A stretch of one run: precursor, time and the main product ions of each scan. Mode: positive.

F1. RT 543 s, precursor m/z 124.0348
124.0353:54 124.0872:100

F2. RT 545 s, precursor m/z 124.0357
102.9454:82 121.9656:66 124.0355:100

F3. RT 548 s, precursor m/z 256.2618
149.9840:46 214.9886:57 228.5784:100 232.6583:57

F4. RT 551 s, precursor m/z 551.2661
182.0970:4 185.9849:3 240.1445:4 250.9144:3 310.1382:4 336.0602:4 341.8856:4 376.9324:3 391.1922:3 406.2243:3 420.1745:3 422.2576:7 431.1767:3 434.1741:3 463.2256:10 468.7378:3 488.3050:3 521.2396:4 533.2672:3 534.2635:8 549.2587:14 551.2615:100

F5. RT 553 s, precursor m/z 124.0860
90.9409:4 124.0874:100

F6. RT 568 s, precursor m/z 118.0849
84.9599:4 87.0009:7 87.9918:5 88.0030:7 89.0027:7 91.0001:8 97.0098:14 98.0067:15 100.0190:8 102.0010:5 106.0127:5 118.0844:100

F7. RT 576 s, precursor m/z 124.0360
115.9628:31 124.0354:100

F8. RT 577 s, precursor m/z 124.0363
123.0957:21 123.9627:13 124.0345:11 124.0856:100

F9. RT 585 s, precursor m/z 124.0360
82.9244:14 124.0361:100

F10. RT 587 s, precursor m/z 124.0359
82.9309:20 105.9497:11 124.0380:100

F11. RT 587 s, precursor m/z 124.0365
83.0542:22 100.0310:17 107.0597:22 124.0347:100

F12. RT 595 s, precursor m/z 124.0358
84.0430:36 115.9623:11 124.0349:100

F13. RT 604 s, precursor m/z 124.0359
112.0047:41 124.0348:100

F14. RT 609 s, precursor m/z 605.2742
334.2787:11 338.0948:8 401.1586:8 402.1720:9 448.7072:7 459.2238:10 473.2383:7 475.2502:12 477.1618:6 485.1927:6 487.2470:24 488.2499:9 506.6165:7 519.2241:10 523.1581:9 532.2570:6 533.2435:24 563.0770:7 578.2850:7 602.8951:8 603.4128:14 605.2767:100

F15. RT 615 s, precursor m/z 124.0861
82.9295:3 124.0861:100

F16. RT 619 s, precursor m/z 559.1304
147.0626:4 209.0098:6 220.9074:7 225.0597:6 225.0857:4 226.0468:6 227.0293:7 285.0253:7 299.0491:7 333.8727:5 346.1356:5 357.0819:7 359.0692:5 364.7916:5 373.0877:8 373.2258:6 374.1074:6 413.3372:4 495.9932:6 512.7788:5 556.4675:5 559.1310:100

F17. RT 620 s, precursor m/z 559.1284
165.9555:3 204.9493:3 207.0341:3 207.0534:3 225.0481:3 226.0481:3 227.0219:3 242.8276:3 323.1637:3 347.1539:5 357.0672:7 372.0995:3 373.1034:6 374.0992:3 447.1250:3 487.4839:4 497.2390:3 519.1422:4 537.0294:3 553.6738:4 557.2874:3 559.1306:100

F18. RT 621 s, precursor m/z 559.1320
223.0584:2 224.0691:2 246.0200:2 248.8282:2 249.9916:2 285.0198:2 285.9973:3 299.0793:2 301.0583:2 303.0702:3 341.1806:3 355.0446:2 355.9111:2 372.1246:3 373.0407:2 373.0934:4 374.0959:4 385.9246:3 394.3615:2 521.0875:2 533.1398:2 559.1315:100

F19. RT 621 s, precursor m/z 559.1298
99.0441:4 118.9711:6 180.8988:4 192.9752:3 208.8157:3 215.9991:3 223.0624:6 285.0085:3 297.0838:3 300.0706:5 355.0685:5 356.8922:3 357.0669:6 359.1572:4 373.1052:2 385.1804:3 461.2303:3 488.9205:3 520.9863:2 542.1153:6 544.5463:3 559.1276:100

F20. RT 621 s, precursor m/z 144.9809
84.9384:4 98.9692:6 103.9507:5 115.9584:4 117.9533:3 121.9657:100 123.9666:12 131.9608:15 133.9474:2 144.9790:62

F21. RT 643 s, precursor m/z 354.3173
89.0398:22 99.0629:45 101.0350:11 103.0530:19 107.9672:16 131.0847:13 138.0596:14 145.1007:13 163.0751:13 163.1197:13 195.1641:15 196.9398:14 197.0762:11 216.0066:14 251.2804:12 295.2802:11 312.9368:14 313.2876:27 331.1774:10 331.3029:100 332.2971:33 354.3156:36

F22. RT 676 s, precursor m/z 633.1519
91.0562:9 123.0076:9 125.0301:12 181.0942:11 227.0459:9 283.0530:8 285.0132:12 287.0067:10 298.8904:11 326.9075:15 344.6992:22 358.0418:9 360.0383:14 365.8133:11 371.0974:8 373.1072:29 429.0576:10 448.1058:18 570.7394:8 577.2366:12 619.4413:8 633.1519:100

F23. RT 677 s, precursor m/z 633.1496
155.1209:5 167.0563:3 184.8829:3 223.0658:3 224.0648:8 225.0684:4 226.0372:4 227.0390:3 231.0640:4 249.9928:3 268.9936:4 287.0078:9 298.0917:4 299.0668:8 300.0665:4 351.0237:3 371.1200:4 377.7613:4 400.9874:5 447.0537:3 613.1979:4 633.1505:100

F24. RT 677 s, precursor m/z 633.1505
208.0268:2 223.0596:5 226.0416:2 227.0404:2 256.9482:2 280.9597:2 288.0057:2 355.0967:2 357.0708:4 371.1084:5 373.0990:5 395.3127:3 399.0199:2 446.1238:2 448.1140:2 450.1204:2 455.8308:2 466.9590:2 545.1474:2 562.3342:2 631.4655:5 633.1506:100

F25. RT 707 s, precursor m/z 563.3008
87.9750:6 175.0337:7 184.0940:8 215.9986:6 290.8561:6 310.3068:7 350.1600:6 365.2482:10 405.1997:9 406.2245:11 420.2256:7 436.2614:11 445.1964:9 447.2224:16 448.2529:7 461.2273:17 506.2504:10 507.2875:7 515.9525:6 518.2636:16 535.2727:6 563.3044:100

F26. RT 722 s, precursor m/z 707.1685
79.0521:5 132.9850:4 156.8923:4 208.9036:3 216.0184:5 225.0668:5 265.1862:3 267.0034:5 287.0167:7 293.2114:5 315.0915:4 340.9184:4 356.0686:3 361.0359:4 373.1075:7 447.1153:3 468.9823:4 486.2145:3 486.7826:3 604.4694:5 704.2990:4 707.1650:100

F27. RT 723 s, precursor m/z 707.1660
168.0550:2 224.0650:1 225.0461:2 281.0211:2 282.0659:2 285.1264:2 300.0647:1 302.0554:1 319.8835:2 342.9927:2 356.0627:2 371.1180:3 372.0986:3 373.0896:3 374.0613:2 374.0935:2 445.1301:6 446.1148:3 447.1108:4 534.8395:2 640.4125:2 707.1678:100

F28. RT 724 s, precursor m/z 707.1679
99.0332:2 150.0434:2 223.0595:2 224.0663:3 225.0420:2 226.0797:3 281.0473:3 297.0043:2 299.0717:4 299.1063:2 357.0655:3 359.0346:2 365.8697:2 373.0971:5 376.0899:2 394.3404:2 429.0886:2 436.2044:2 446.1829:2 448.1278:2 531.8589:2 707.1687:100

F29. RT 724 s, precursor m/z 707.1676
149.0343:3 168.0520:3 223.0584:3 267.0090:3 277.1266:5 281.0542:3 283.0220:3 284.8250:4 298.0992:3 314.7759:3 325.9825:3 355.0685:3 372.0854:3 373.0952:5 389.1149:3 393.2751:3 409.2036:3 445.1047:3 447.1192:4 522.9086:4 622.0410:3 707.1671:100

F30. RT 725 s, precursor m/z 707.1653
167.0082:7 184.8817:15 190.8974:12 249.0696:9 286.9988:8 324.8084:12 345.0412:9 358.0676:8 361.0044:12 371.0971:8 371.1740:8 412.1021:10 415.0060:9 418.2702:8 429.0834:8 455.6870:8 481.7890:10 508.8642:7 580.9587:7 638.1962:8 668.2757:11 707.1644:100

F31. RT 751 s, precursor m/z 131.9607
100.5090:12 108.5151:11 109.5155:9 121.9660:100 131.9597:16

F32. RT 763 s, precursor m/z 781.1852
155.0663:4 183.0717:4 210.9881:4 223.0667:6 281.0466:5 282.0618:6 284.8167:4 285.0238:4 298.0891:5 355.0670:5 355.1264:8 357.0500:5 371.1084:7 372.1199:10 373.0944:8 375.0947:5 429.0847:5 445.1115:6 503.0965:4 616.9939:6 779.4921:6 781.1907:100

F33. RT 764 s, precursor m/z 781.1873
223.0587:2 226.0458:2 267.0189:2 285.0054:4 298.0823:2 299.0537:3 300.0609:4 355.0607:4 356.0693:2 357.0691:4 358.0644:3 360.0194:2 371.1018:5 372.1049:6 373.0744:2 373.1113:7 431.1060:2 445.1061:5 446.1163:3 447.1189:3 505.0996:2 781.1865:100

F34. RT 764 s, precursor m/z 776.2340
149.0449:13 150.0435:25 207.0378:15 223.0605:22 225.0383:26 227.0243:12 248.9857:14 266.9926:30 281.0511:41 285.0047:18 297.0813:11 299.0574:16 355.0677:30 356.0625:23 357.0705:13 359.0107:11 371.0991:100 372.0978:12 373.0930:25 429.0757:12 446.0502:12 447.0982:13

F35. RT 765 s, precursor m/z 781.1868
223.0621:4 285.0159:2 286.0079:4 299.0582:3 299.0853:3 300.0630:3 301.0702:2 341.0087:3 355.0682:3 356.0669:2 357.0694:4 359.0254:2 371.0983:7 372.1174:2 373.0902:4 431.0874:3 445.1267:4 446.1258:3 448.1142:2 505.1023:4 779.4958:2 781.1887:100

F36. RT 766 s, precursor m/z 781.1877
223.0630:8 224.0623:6 229.0866:8 265.1071:7 288.0083:6 300.0644:9 301.0586:9 342.0141:7 354.9661:11 355.0740:14 359.0479:6 371.1005:29 372.1030:8 378.0995:7 407.1996:8 447.1122:9 477.0495:8 604.5851:8 649.6567:6 779.4663:6 779.5192:10 781.1873:100

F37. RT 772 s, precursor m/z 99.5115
79.0019:9 79.9924:9 85.9915:15 88.0029:100 88.9972:27 92.9995:14 96.9825:9 97.0087:61 98.0061:83

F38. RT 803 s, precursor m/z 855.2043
167.0571:7 223.0604:7 225.0566:6 285.0119:6 299.0704:9 300.0662:7 301.0570:8 355.0702:16 356.0740:11 357.0569:6 359.0240:8 371.1008:31 372.1006:16 373.0927:8 374.0967:6 375.0863:6 445.1171:11 446.1153:9 447.1169:9 448.1245:6 851.2426:6 855.2034:100

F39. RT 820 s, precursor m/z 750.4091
181.0374:6 190.9021:4 191.1404:5 192.1388:4 212.1219:4 251.0830:5 258.9920:4 259.9708:4 387.2026:14 451.1107:4 453.8243:4 473.1628:5 489.1490:4 693.3549:17 694.3477:10 695.3469:4 709.2996:4 709.3819:100 710.3906:44 711.3893:38 712.3858:19 750.4018:4

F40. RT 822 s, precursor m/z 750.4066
237.1082:2 331.1469:3 333.0604:3 471.1540:4 487.1803:4 693.3579:9 694.3589:5 695.3522:5 709.2793:2 709.3796:100 710.3842:45 711.3824:49 712.3801:14 713.3833:3 750.4042:4

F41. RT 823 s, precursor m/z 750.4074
219.0938:4 317.0303:2 331.1451:4 387.2130:3 471.1536:3 677.3192:3 693.3436:12 694.3495:5 695.3516:4 709.3804:100 710.3849:34 711.3753:42 712.3874:15

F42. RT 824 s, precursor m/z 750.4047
219.0931:2 299.0264:2 331.1475:3 387.2057:3 471.1486:2 487.1913:2 653.3151:2 693.3482:8 694.3593:4 695.3459:5 696.3555:2 709.3795:100 710.3823:36 711.3789:54 712.3858:13

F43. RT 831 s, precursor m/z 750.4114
173.9879:3 191.1410:2 270.1031:2 317.0384:6 331.1440:5 333.0598:4 365.1393:2 445.1422:2 471.1408:4 473.1635:2 487.1823:2 621.9768:2 653.3095:3 693.3448:6 694.3489:3 695.3506:7 709.3841:100 710.3854:32 711.3829:37 712.3917:14 713.3834:3 750.4163:3

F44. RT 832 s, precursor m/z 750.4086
219.0900:4 271.0605:3 336.0338:4 387.1528:3 387.2075:4 429.2195:4 447.1516:3 472.1682:3 487.1826:4 559.8352:3 583.2535:3 693.3521:16 695.3209:3 695.3563:4 696.3380:3 708.3807:4 709.3790:100 710.3826:40 711.3829:53 711.5765:3 712.3853:13 713.3955:4

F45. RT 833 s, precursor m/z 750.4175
168.9818:5 223.1490:4 232.0219:5 235.1458:5 237.1087:4 333.0638:8 473.1674:6 506.1941:6 583.9967:4 623.4905:6 634.2557:4 693.3267:9 695.3507:12 696.3489:8 709.3777:100 710.3810:65 711.3784:85 712.2506:4 712.3862:19 712.9766:5 713.3800:7 713.4294:5

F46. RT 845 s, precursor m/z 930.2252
167.0557:6 223.0657:7 225.0659:6 239.0858:7 285.0020:9 299.0620:11 300.0582:7 301.0562:10 342.0352:5 355.0750:11 356.0705:13 357.0651:6 359.0334:8 371.1049:10 372.0994:17 373.0935:8 430.0877:5 445.1406:5 446.1264:5 447.1128:6 598.0020:6 930.2255:100

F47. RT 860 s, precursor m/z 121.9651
121.0694:3 121.9659:100 122.0719:4

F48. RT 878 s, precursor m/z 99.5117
74.9364:3 78.9979:20 79.9995:5 83.9947:6 88.0031:23 88.9974:5 93.0009:5 97.0085:100 98.0068:13

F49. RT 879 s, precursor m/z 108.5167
78.9994:19 87.0451:16 88.0011:29 97.0089:21 98.0133:100 98.9518:13 100.0117:32 106.0146:20

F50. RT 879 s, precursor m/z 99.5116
78.9997:13 79.9949:2 88.0027:50 89.0019:19 91.0054:2 96.8588:2 97.0084:100 98.0073:34

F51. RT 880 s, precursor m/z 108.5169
75.9417:15 77.9971:20 82.9978:9 85.0061:12 86.0038:19 87.0041:64 88.0050:17 88.9904:13 89.0036:15 89.9506:13 95.0106:23 96.0087:30 97.0115:15 97.0268:12 98.0126:100 105.0106:21

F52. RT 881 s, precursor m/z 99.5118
77.9975:3 78.9993:9 84.9940:8 87.0033:9 88.0037:56 89.0034:14 90.9454:3 91.9617:6 92.9416:2 96.0087:3 97.0087:100 98.0068:48

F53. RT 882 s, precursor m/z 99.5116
76.9333:2 77.9998:2 78.9961:8 80.0148:3 82.9965:3 85.0173:4 87.0023:28 88.0030:23 88.0201:6 89.0006:12 89.0268:3 91.9196:5 94.9379:2 96.0073:25 96.9854:2 97.0085:100 97.0272:15 97.9909:6 98.0055:15

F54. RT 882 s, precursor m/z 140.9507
89.9347:3 90.9491:11 96.9764:3 97.9649:3 98.9486:3 98.9747:13 106.0318:3 106.9467:5 109.0041:3 112.9529:3 113.9617:5 116.9643:3 116.9856:6 117.9370:3 117.9574:3 118.9440:7 124.9513:6 126.9348:3 130.9642:3 131.9746:3 134.9939:5 140.9497:100

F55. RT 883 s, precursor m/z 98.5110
77.9990:15 78.9969:3 81.9323:2 82.9942:2 86.0041:5 87.0032:100 88.0041:4 90.9485:3 92.9998:3 95.0106:5 95.9776:3 96.0087:65 97.0104:18

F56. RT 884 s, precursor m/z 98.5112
77.9985:17 78.9956:3 86.0023:2 87.0030:100 88.0031:10 90.9474:4 95.0075:2 96.0086:62 97.0086:16

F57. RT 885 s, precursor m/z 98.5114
77.9971:9 87.0034:100 88.0038:6 90.9465:4 95.0102:4 96.0084:72 97.0061:9

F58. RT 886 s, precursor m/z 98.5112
77.9992:20 82.9935:6 83.9958:3 86.0051:3 87.0032:100 88.0039:19 88.0240:11 90.9449:8 95.0117:3 96.0087:54 97.0069:8

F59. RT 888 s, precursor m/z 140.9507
90.9385:4 98.9751:11 100.0452:3 112.9527:7 113.9599:21 115.9674:5 116.9836:11 117.9416:4 118.9465:10 128.9489:3 128.9689:5 130.9683:6 131.9526:7 131.9732:9 140.9507:100

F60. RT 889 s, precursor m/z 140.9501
85.0123:7 88.9531:6 89.9377:8 90.9464:9 96.9423:5 96.9717:8 97.9651:7 98.9728:22 100.9707:6 103.9544:5 106.9348:9 111.9332:7 113.9644:13 117.0127:13 118.9422:10 128.9501:9 130.9636:13 131.9738:16 133.9313:6 134.9926:9 136.9586:7 140.9492:100

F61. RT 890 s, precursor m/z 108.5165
77.9977:22 82.9928:4 86.0049:12 87.0029:100 90.9446:7 95.0115:6 96.0080:41 97.0274:6 97.9494:3 99.9455:7 106.0384:6

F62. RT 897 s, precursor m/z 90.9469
77.0009:11 81.9366:7 87.0035:100 88.0223:8 90.9473:19

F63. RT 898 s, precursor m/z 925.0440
229.9270:3 247.9337:3 321.9289:6 341.9320:2 431.9460:2 433.9398:4 453.9413:6 545.9477:2 565.9625:6 675.9769:3 677.9785:9 678.9766:2 789.9852:12 790.9930:2 922.0090:100 923.0116:18

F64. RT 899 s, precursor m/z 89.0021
77.9983:12 79.0021:3 82.9953:2 86.0080:4 86.9500:3 87.0038:100 89.0015:6

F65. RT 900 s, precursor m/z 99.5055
77.9981:13 78.9904:3 82.9860:3 86.0060:9 87.0033:100 87.0454:3 88.0057:4 88.9505:4 89.0013:3 90.9471:11 95.0087:4 96.0090:15 97.0077:8 98.0050:4

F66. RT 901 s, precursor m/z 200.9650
89.9383:12 105.9378:15 107.9713:10 108.9553:7 118.9459:39 128.9346:18 131.9735:6 133.0012:7 134.9543:7 136.9518:9 136.9649:9 141.9596:11 149.9837:8 157.9791:7 158.9616:10 159.9595:19 163.9372:8 174.9833:11 176.9713:8 177.9561:100 177.9791:28 195.9670:31

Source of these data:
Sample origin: Citrus sinensis
Instrument: maXis 4G
Strain: Valencia orange
Material: leaf
Extract: ethanol
Study: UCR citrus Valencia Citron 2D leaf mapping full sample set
